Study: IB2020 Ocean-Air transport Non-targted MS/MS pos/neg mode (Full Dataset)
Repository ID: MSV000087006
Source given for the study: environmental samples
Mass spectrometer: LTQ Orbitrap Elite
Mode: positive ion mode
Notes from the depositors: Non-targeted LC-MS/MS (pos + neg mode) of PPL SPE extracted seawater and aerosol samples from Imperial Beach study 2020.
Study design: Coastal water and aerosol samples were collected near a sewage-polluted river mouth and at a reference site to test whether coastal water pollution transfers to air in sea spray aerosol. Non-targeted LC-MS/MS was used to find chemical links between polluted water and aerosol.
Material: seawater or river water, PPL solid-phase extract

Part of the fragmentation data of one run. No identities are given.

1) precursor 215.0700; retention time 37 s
72.0804=0.6 117.0692=1.1 143.9937=0.6 159.0795=0.5
169.1006=0.7 173.0948=0.7 187.0746=0.8 187.1112=1.4
197.0937=0.9 205.0598=0.6 215.0691=100.0

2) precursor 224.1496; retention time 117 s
164.0698=6.4 164.0811=4.5 164.1060=5.0 165.0540=100.0
178.0842=6.6 178.1215=6.5 192.0643=8.2 196.0959=4.5
196.1098=8.9 206.0436=5.6 206.0794=16.5 206.1034=16.9
206.1160=16.3 206.1517=4.8

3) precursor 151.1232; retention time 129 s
84.0550=0.6 95.0851=0.5 103.0540=0.5 120.0883=0.5
123.0800=1.6 127.0538=0.6 133.0648=0.6 145.0647=1.3
151.1223=100.0

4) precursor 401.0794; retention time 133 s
233.0692=2.1 277.0954=6.4 321.1214=92.0 322.1248=11.0
401.0781=100.0

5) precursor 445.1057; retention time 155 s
277.0953=2.0 321.1214=3.1 365.1474=59.6 366.1508=8.6
445.1040=100.0

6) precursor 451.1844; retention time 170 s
84.0800=57.3 89.0587=71.8 115.0740=51.9 116.0696=83.3
126.0533=70.4 138.0538=79.8 170.0914=66.2 230.1001=57.0
248.1102=55.7 249.0975=62.9 319.1262=73.3 387.1120=61.1
391.1507=92.4 433.1583=100.0

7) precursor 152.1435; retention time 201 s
135.1164=31.7 152.1428=100.0

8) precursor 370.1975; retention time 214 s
115.0746=5.8 116.0775=2.9 126.0903=2.8 130.0858=3.3
210.1124=6.3 213.1583=4.4 225.1219=3.1 226.1252=2.6
227.1021=89.5 324.1905=15.5 370.1985=100.0

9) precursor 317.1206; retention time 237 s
317.1212=100.0 317.1544=18.6

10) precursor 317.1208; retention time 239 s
257.0932=0.5 317.1203=100.0

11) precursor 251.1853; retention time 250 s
86.0959=100.0

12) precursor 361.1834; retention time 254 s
361.1465=28.4 361.1822=100.0

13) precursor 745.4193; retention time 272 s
745.4160=100.0 745.5294=3.4 745.5829=3.2

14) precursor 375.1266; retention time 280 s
130.0858=0.8 315.2279=0.6 375.1245=100.0

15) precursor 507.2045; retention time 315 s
507.2013=100.0 507.2735=35.8

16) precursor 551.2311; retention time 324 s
551.2283=100.0 551.2982=10.6

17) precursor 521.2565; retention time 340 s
520.1705=2.1 521.1779=100.0 521.2519=68.8

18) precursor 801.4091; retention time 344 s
801.4041=100.0

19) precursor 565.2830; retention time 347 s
564.1954=8.5 565.2044=100.0 565.2802=52.1

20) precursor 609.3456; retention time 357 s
609.3427=100.0

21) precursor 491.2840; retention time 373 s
490.2932=1.0 491.2253=46.5 491.2768=100.0

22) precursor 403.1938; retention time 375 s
402.2247=0.6 402.2589=0.8 403.1887=100.0 403.2364=43.5

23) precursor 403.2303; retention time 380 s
403.1845=67.5 403.2337=100.0

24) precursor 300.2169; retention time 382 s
85.0279=2.6 99.0434=100.0 241.1424=22.8 300.2183=59.9

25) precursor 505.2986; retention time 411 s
503.9963=0.6 504.2680=0.7 504.3304=1.8 505.2245=20.9
505.2957=100.0

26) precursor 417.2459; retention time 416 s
174.1117=1.5 417.2518=100.0

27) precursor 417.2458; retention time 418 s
417.1972=77.1 417.2527=100.0

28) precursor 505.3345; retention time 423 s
505.2617=10.9 505.3328=100.0

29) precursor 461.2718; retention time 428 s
460.2472=2.7 461.2211=13.2 461.2760=100.0

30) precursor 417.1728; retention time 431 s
416.3503=3.1 417.1707=100.0 417.2447=42.2
